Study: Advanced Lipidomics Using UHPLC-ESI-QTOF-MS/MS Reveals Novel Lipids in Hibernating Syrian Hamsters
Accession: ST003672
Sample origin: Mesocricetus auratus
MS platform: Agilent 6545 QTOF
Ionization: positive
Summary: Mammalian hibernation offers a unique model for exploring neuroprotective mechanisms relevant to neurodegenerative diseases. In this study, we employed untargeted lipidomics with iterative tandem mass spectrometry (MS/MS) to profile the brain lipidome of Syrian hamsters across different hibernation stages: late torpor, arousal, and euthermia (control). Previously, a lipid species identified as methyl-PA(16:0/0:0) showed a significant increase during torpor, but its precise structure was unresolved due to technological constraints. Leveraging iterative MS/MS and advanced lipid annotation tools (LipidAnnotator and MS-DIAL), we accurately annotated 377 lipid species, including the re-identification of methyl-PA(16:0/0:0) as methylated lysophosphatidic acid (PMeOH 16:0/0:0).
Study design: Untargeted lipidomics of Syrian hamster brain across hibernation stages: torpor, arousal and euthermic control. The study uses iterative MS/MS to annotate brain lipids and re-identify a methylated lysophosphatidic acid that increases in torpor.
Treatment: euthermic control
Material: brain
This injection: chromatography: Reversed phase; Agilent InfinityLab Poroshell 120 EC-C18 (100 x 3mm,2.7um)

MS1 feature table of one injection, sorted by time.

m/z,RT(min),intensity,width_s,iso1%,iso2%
782.533,4.65,1.0e3,23,-,-
728.586,4.65,1.0e3,55,36,-
842.513,4.65,8.8e2,11,-,-
164.924,4.65,8.6e2,9,-,-
369.428,4.67,7.1e3,56,15,-
629.468,4.67,1.4e3,4,-,-
714.435,4.67,1.1e3,4,-,-
826.521,4.67,8.3e2,46,-,-
821.534,4.67,7.7e2,15,-,-
787.530,4.68,1.0e3,23,-,-
854.554,4.68,9.8e2,19,47,-
772.613,4.68,9.7e2,45,-,-
776.506,4.68,9.3e2,18,-,-
825.523,4.70,8.3e2,27,-,-
975.666,4.72,2.4e3,4,-,-
523.400,4.72,1.8e3,5,-,-
934.640,4.72,1.6e3,4,-,-
684.561,4.72,1.1e3,44,-,-
477.368,4.73,3.1e3,50,-,-
545.382,4.73,8.9e2,7,-,-
443.346,4.75,1.8e3,10,-,-
441.297,4.75,9.9e2,50,-,-
941.535,4.75,7.8e2,4,-,-
838.557,4.77,3.8e3,17,51,32
822.560,4.77,2.5e3,30,64,-
441.334,4.77,2.3e3,5,-,-
796.514,4.77,1.8e3,46,53,-
756.554,4.77,1.1e3,9,63,66
385.346,4.78,2.0e3,10,32,-
885.547,4.78,1.2e3,6,68,-
478.372,4.78,1.1e3,56,-,-
640.535,4.78,1.0e3,44,-,-
367.336,4.80,2.2e3,12,32,-
820.542,4.80,1.8e3,8,51,-
477.404,4.80,8.1e2,10,-,-
803.524,4.80,7.7e2,19,-,-
817.572,4.82,1.6e3,22,-,-
901.542,4.82,1.1e3,13,62,-
752.486,4.82,1.1e3,6,-,-
772.548,4.83,5.3e3,22,50,-
739.548,4.83,8.4e2,5,-,-
1231.595,4.83,7.5e2,4,77,-
419.315,4.85,3.8e3,49,34,14
848.578,4.85,2.0e3,18,51,-
384.338,4.85,2.0e3,5,-,-
762.508,4.85,1.6e3,8,67,-
864.574,4.85,1.6e3,21,66,-
464.430,4.85,1.3e3,51,-,-
780.553,4.85,1.2e3,5,-,-
859.587,4.85,1.0e3,17,56,-
596.509,4.85,9.7e2,45,-,-
411.321,4.85,8.3e2,5,-,-
890.515,4.85,7.7e2,31,-,-
799.566,4.87,4.3e3,21,-,-
836.540,4.87,1.6e3,31,50,-
834.529,4.87,1.5e3,24,57,-
783.570,4.87,1.1e3,32,62,-
851.526,4.87,9.6e2,16,-,-
872.610,4.87,9.5e2,4,-,-
591.472,4.88,2.0e3,5,44,-
778.502,4.88,1.5e3,13,46,-
781.555,4.88,1.2e3,16,-,-
782.541,4.88,1.1e3,5,-,-
846.561,4.88,9.3e2,18,71,-
762.563,4.88,9.0e2,32,-,-
555.403,4.88,7.6e2,4,-,-
796.546,4.90,4.0e3,7,52,-
415.319,4.90,9.3e2,5,-,-
178.125,4.90,8.3e2,9,-,-
400.347,4.90,7.5e2,40,-,-
850.522,4.92,1.7e3,17,-,-
552.483,4.92,1.3e3,46,-,-
760.578,4.92,7.6e2,126,-,-
822.527,4.93,1.3e3,7,-,-
754.501,4.93,7.9e2,16,-,-
951.461,4.93,7.7e2,7,74,-
840.572,4.95,3.8e3,17,55,-
825.581,4.95,2.1e3,20,-,-
796.513,4.95,1.3e3,4,-,-
580.433,4.95,1.3e3,5,-,-
738.506,4.95,8.7e2,5,-,-
940.470,4.95,8.2e2,9,95,-
126.111,4.97,2.0e3,228,-,-
804.519,4.97,1.3e3,15,48,-
338.342,4.98,6.2e3,5,28,-
1086.046,4.98,3.2e3,5,94,-
1108.029,4.98,2.5e3,5,111,-
1097.037,4.98,2.1e3,5,115,-
1119.020,4.98,1.8e3,5,120,-
1130.011,4.98,1.5e3,6,109,-
488.394,4.98,1.3e3,43,-,-
1140.998,4.98,1.2e3,7,108,-
112.112,4.98,9.8e2,114,-,-
384.338,5.02,9.1e2,8,-,-
820.511,5.02,8.5e2,19,-,-
657.235,5.03,7.1e3,6,26,7
734.532,5.03,8.3e2,12,-,-
876.642,5.03,8.1e2,26,61,-
769.591,5.03,8.0e2,55,66,-
1056.536,5.03,8.0e2,5,-,-
763.545,5.03,7.6e2,14,-,-
860.654,5.03,7.5e2,22,-,-
1076.032,5.05,6.1e3,5,101,-
1098.015,5.05,5.4e3,5,108,-
638.583,5.05,4.8e3,9,53,15
1109.006,5.05,4.3e3,5,110,-
1119.996,5.05,4.2e3,5,89,-
618.506,5.05,2.4e3,7,52,-
1494.825,5.05,1.4e3,6,104,-
399.349,5.05,1.3e3,52,-,-
1131.490,5.05,1.2e3,5,-,-
571.397,5.05,1.2e3,5,-,-
834.585,5.05,1.2e3,12,-,-
602.511,5.05,1.1e3,7,-,-
298.346,5.05,1.1e3,99,-,-
572.452,5.05,9.9e2,59,-,-
1472.844,5.05,9.7e2,5,96,-
1213.967,5.05,9.6e2,4,107,-
1131.992,5.05,7.9e2,6,-,-
562.519,5.07,9.7e2,7,47,-
832.617,5.08,1.6e3,14,50,-
508.457,5.08,1.3e3,54,-,-
409.326,5.10,5.7e3,6,25,-
423.344,5.10,4.4e3,5,-,-
425.304,5.10,9.4e2,5,-,-
385.346,5.12,2.9e3,6,-,-
481.399,5.12,1.4e3,6,-,-
765.544,5.12,1.4e3,11,55,-
529.422,5.12,1.2e3,41,-,-
783.534,5.12,8.6e2,9,-,-
802.504,5.13,8.1e2,20,-,-
621.483,5.15,3.6e3,5,44,-
545.420,5.15,8.3e2,7,-,-
636.567,5.17,4.3e3,7,43,-
578.514,5.17,1.2e3,12,47,-
746.519,5.17,1.1e3,14,67,-
896.559,5.18,1.3e3,16,56,-
758.568,5.18,1.0e3,17,-,-
251.185,5.18,8.3e2,68,-,-
880.565,5.18,8.3e2,29,45,-
834.632,5.20,3.7e3,6,52,-
780.517,5.20,1.9e3,21,47,-
790.591,5.22,1.2e3,38,51,-
178.124,5.22,1.1e3,16,-,-
461.430,5.22,9.2e2,51,-,-
828.521,5.22,8.2e2,40,-,-
820.547,5.22,7.6e2,15,-,-
163.968,5.23,1.0e3,101,-,-
521.432,5.23,8.1e2,6,-,-
433.331,5.23,7.7e2,64,-,-
153.139,5.25,3.1e3,296,-,-
445.371,5.25,2.5e3,4,-,-
239.149,5.27,3.1e3,344,-,-
722.510,5.27,2.0e3,15,41,-
750.529,5.27,1.5e3,16,38,-
772.528,5.28,1.9e3,13,50,-
789.530,5.28,8.2e2,41,-,-
226.134,5.30,9.5e2,175,-,-
756.517,5.30,8.2e2,40,62,-
783.535,5.32,1.1e3,18,-,-
764.525,5.33,2.6e3,14,-,-
804.525,5.33,1.5e3,21,54,-
734.533,5.33,9.6e2,15,-,-
901.543,5.33,7.8e2,4,-,-
748.529,5.37,3.7e3,6,48,-
788.527,5.37,1.5e3,41,-,-
742.538,5.38,1.3e3,11,49,-
973.471,5.38,1.2e3,5,97,-
962.481,5.38,1.1e3,8,106,-
984.459,5.38,1.1e3,8,87,-
178.123,5.38,1.0e3,14,-,-
615.487,5.38,1.0e3,153,-,-
940.498,5.38,8.6e2,4,98,-
880.512,5.38,8.6e2,12,75,-
951.492,5.38,8.5e2,4,87,-
849.583,5.38,7.6e2,20,-,-
760.550,5.42,2.8e3,13,48,-
767.577,5.42,1.7e3,27,55,-
366.139,5.42,1.0e3,8,-,-
420.404,5.42,9.7e2,54,-,-
846.583,5.42,9.6e2,20,51,-
732.515,5.42,8.7e2,23,65,-
800.578,5.43,4.3e3,27,58,-
631.483,5.43,4.0e3,5,39,-
919.493,5.43,2.8e3,10,86,-
213.009,5.43,1.3e3,173,-,-
1544.865,5.43,1.2e3,5,89,58
595.411,5.43,1.0e3,4,-,-
731.507,5.43,1.0e3,10,-,-
930.986,5.45,2.2e3,11,25,-
1566.847,5.45,1.1e3,6,79,62
715.512,5.45,8.4e2,15,-,-
762.600,5.47,2.8e3,6,36,-
636.566,5.47,1.9e3,5,33,-
814.559,5.48,7.2e3,6,43,-
806.591,5.48,1.6e3,32,50,-
621.427,5.48,9.8e2,5,-,-
599.446,5.48,8.0e2,4,-,-
657.498,5.50,4.2e3,6,57,-
103.131,5.50,2.4e3,173,-,-
866.590,5.50,1.9e3,8,51,-
930.485,5.52,2.6e3,11,51,-
1057.430,5.52,1.8e3,7,104,-
744.553,5.52,1.4e3,8,42,-
274.092,5.52,1.4e3,6,-,-
850.595,5.52,1.3e3,10,-,-
765.526,5.52,1.3e3,12,-,-
847.622,5.52,1.0e3,10,-,-
750.562,5.52,8.5e2,35,-,-
921.484,5.52,8.4e2,7,-,-
1203.733,5.53,7.2e3,6,59,20
963.458,5.53,7.2e3,7,83,-
974.449,5.53,3.2e3,7,91,-
399.324,5.53,2.4e3,5,-,-
728.602,5.53,1.8e3,5,56,-
758.534,5.53,1.3e3,14,55,-
292.103,5.53,1.2e3,4,-,-
1046.438,5.53,1.1e3,8,105,-
1163.741,5.53,9.9e2,5,-,-
727.548,5.53,9.9e2,10,-,-
1384.830,5.53,9.9e2,6,83,-
878.650,5.53,8.6e2,12,-,-
100.112,5.53,8.6e2,50,-,-
152.107,5.53,8.2e2,21,-,-
1023.441,5.53,7.6e2,9,79,-
751.581,5.55,1.6e3,22,67,27
457.378,5.55,9.3e2,6,-,-
824.543,5.57,1.9e3,10,50,-
846.525,5.57,8.5e2,9,74,-
601.474,5.57,7.5e2,117,-,-
700.571,5.58,1.8e3,7,47,-
742.581,5.58,9.3e2,6,-,-
469.329,5.58,8.1e2,47,-,-
764.563,5.58,7.7e2,4,-,-
798.563,5.60,4.2e3,7,49,-
509.431,5.60,2.6e3,6,34,-
722.554,5.60,8.6e2,5,-,-
748.529,5.62,2.9e3,11,49,-
840.573,5.62,2.6e3,7,45,-
790.539,5.62,2.5e3,13,51,-
838.559,5.62,2.4e3,6,46,-
842.589,5.63,5.5e3,7,47,17
448.350,5.63,1.4e3,37,-,-
826.594,5.65,3.0e3,7,50,-
440.409,5.65,1.8e3,7,37,-
623.502,5.65,8.3e2,5,-,-
760.581,5.67,1.5e3,14,61,-
796.547,5.68,3.7e3,6,50,-
1494.828,5.68,1.1e3,5,67,-
738.504,5.68,8.8e2,9,-,-
1472.845,5.68,7.5e2,5,108,-
505.397,5.70,4.7e3,48,-,-
778.502,5.70,8.0e2,4,-,-
367.336,5.72,6.8e3,7,26,-
782.532,5.72,3.5e3,15,50,26
806.533,5.72,2.6e3,22,51,-
385.346,5.72,2.6e3,12,30,-
138.128,5.72,2.1e3,173,-,-
822.561,5.72,1.7e3,15,-,-
822.527,5.72,1.2e3,7,62,-
824.578,5.73,3.6e3,8,53,-
750.544,5.73,9.9e2,7,-,-
828.516,5.75,8.8e2,24,-,-
766.537,5.77,3.8e3,8,49,22
447.347,5.77,3.4e3,48,-,-
726.587,5.77,3.2e3,5,44,14
485.432,5.77,2.0e3,7,38,-
748.566,5.77,1.2e3,5,-,-
820.547,5.77,1.2e3,6,49,-
850.515,5.77,9.5e2,9,65,-
427.382,5.77,9.1e2,27,-,-
279.093,5.77,8.6e2,51,-,-
1122.046,5.78,1.5e3,5,97,-
1100.062,5.78,1.2e3,5,92,-
178.125,5.78,1.2e3,41,-,-
1111.053,5.78,8.6e2,5,117,-
506.400,5.80,1.8e3,47,-,-
469.365,5.80,1.7e3,6,42,-
726.546,5.80,1.7e3,9,46,-
425.365,5.80,1.2e3,90,-,-
164.927,5.80,1.0e3,70,-,-
762.507,5.80,9.1e2,7,-,-
425.338,5.82,2.5e3,5,36,-
764.523,5.82,1.8e3,11,-,-
744.554,5.82,1.4e3,9,53,-
316.234,5.82,8.6e2,173,-,-
612.556,5.83,1.3e3,26,-,-
804.521,5.83,1.1e3,13,-,-
830.625,5.83,1.0e3,14,-,-
828.606,5.83,9.2e2,10,-,-
623.504,5.85,6.0e3,6,45,14
883.532,5.85,3.0e3,7,51,-
657.235,5.85,2.0e3,11,30,-
900.558,5.85,1.5e3,5,49,-
927.496,5.85,1.5e3,7,63,-
1123.022,5.85,1.2e3,6,88,-
823.565,5.85,7.6e2,17,-,-
905.514,5.87,3.1e3,6,56,-
1079.056,5.87,1.8e3,7,109,-
1101.040,5.87,1.5e3,7,135,-
1112.031,5.87,1.4e3,6,99,-
1090.047,5.87,1.2e3,7,129,-
549.488,5.87,1.0e3,10,-,-
1134.012,5.87,8.3e2,4,115,-
772.530,5.87,7.6e2,15,-,-
638.583,5.88,1.9e3,6,49,-
562.567,5.88,7.7e2,32,-,-
880.648,5.90,2.7e3,12,51,17
748.527,5.92,2.5e3,11,48,-
698.521,5.92,1.3e3,7,50,-
697.525,5.92,1.3e3,6,-,-
731.556,5.92,1.1e3,9,-,-
608.465,5.92,8.5e2,6,-,-
840.654,5.92,8.4e2,7,52,-
780.517,5.95,1.0e3,9,-,-
645.499,5.95,9.0e2,14,-,-
234.185,5.95,8.1e2,263,-,-
860.601,5.95,7.8e2,32,-,-
170.154,5.97,4.9e3,267,-,-
110.096,5.98,2.8e3,219,-,-
808.547,6.00,8.1e2,15,-,-
671.514,6.00,7.8e2,6,-,-
678.507,6.02,1.8e3,7,39,-
945.485,6.02,1.4e3,6,48,-
925.478,6.02,8.7e2,5,-,-
876.559,6.03,4.2e3,6,50,-
985.499,6.03,2.0e3,6,50,19
1091.444,6.03,1.5e3,6,62,-
639.495,6.03,9.1e2,5,43,-
917.586,6.03,8.9e2,6,-,-
812.543,6.03,8.6e2,5,-,-
1011.494,6.03,7.8e2,5,-,-
845.673,6.05,1.6e3,8,61,-
809.549,6.05,8.2e2,8,-,-
624.508,6.05,7.8e2,6,-,-
124.112,6.07,1.7e3,211,-,-
566.526,6.07,1.6e3,6,43,-
804.520,6.07,9.2e2,10,44,-
208.133,6.07,7.5e2,147,-,-
112.095,6.10,1.4e3,198,-,-
662.512,6.12,1.5e3,7,43,-
798.562,6.12,1.4e3,13,-,-
1251.838,6.13,9.4e2,5,86,-
752.581,6.13,8.3e2,12,-,-
701.559,6.15,4.6e3,7,50,-
929.512,6.15,3.8e3,7,51,-
902.574,6.15,2.5e3,7,47,19
864.582,6.15,1.3e3,8,51,82
1011.513,6.15,7.6e2,6,-,-
907.530,6.17,7.3e3,7,55,17
885.548,6.17,7.3e3,8,53,17
878.569,6.17,5.8e3,6,54,21
516.426,6.17,2.0e3,30,51,-
457.321,6.17,1.7e3,19,-,-
936.623,6.17,1.0e3,4,59,-
878.656,6.17,9.9e2,9,64,-
834.628,6.17,9.8e2,14,43,-
395.305,6.18,3.3e3,10,26,-
443.305,6.18,2.6e3,8,26,-
423.336,6.18,2.3e3,9,-,-
606.459,6.18,2.2e3,21,39,-
842.589,6.18,2.2e3,11,66,-
704.523,6.18,2.1e3,14,57,-
557.450,6.18,2.1e3,39,36,-
889.900,6.18,1.4e3,7,95,-
437.354,6.18,1.2e3,10,-,-
366.139,6.18,1.0e3,7,-,-
1528.871,6.18,7.7e2,6,85,-
864.653,6.20,3.8e3,6,48,19
409.320,6.20,2.7e3,9,25,-
900.724,6.20,2.6e3,6,61,-
429.290,6.20,2.3e3,9,29,-
900.892,6.20,1.9e3,8,95,-
1590.845,6.20,1.9e3,7,104,52
1181.750,6.20,1.5e3,7,68,40
846.621,6.20,1.3e3,15,45,-
806.919,6.20,1.2e3,5,73,-
824.542,6.20,9.9e2,14,54,-
691.561,6.20,9.4e2,5,-,-
649.516,6.20,8.2e2,11,-,-
877.895,6.20,8.2e2,4,59,-
884.542,6.22,2.2e3,15,-,-
829.571,6.22,1.5e3,5,56,-
733.570,6.22,1.5e3,8,56,-
830.627,6.22,1.2e3,9,-,-
750.545,6.22,1.1e3,13,49,-
808.513,6.23,5.5e3,15,51,-
599.503,6.23,5.0e3,7,-,-
793.499,6.23,2.0e3,6,38,-
575.503,6.23,1.9e3,12,39,-
830.495,6.23,1.5e3,15,55,-
815.481,6.23,1.0e3,5,-,-
850.595,6.23,9.2e2,9,-,-
632.527,6.23,7.5e2,6,-,-
890.600,6.23,7.5e2,5,66,-
788.540,6.25,1.9e3,6,41,-
771.517,6.25,1.8e3,6,37,-
788.581,6.25,9.8e2,56,-,-
802.595,6.27,6.0e3,21,48,-
810.560,6.27,1.1e3,28,59,-
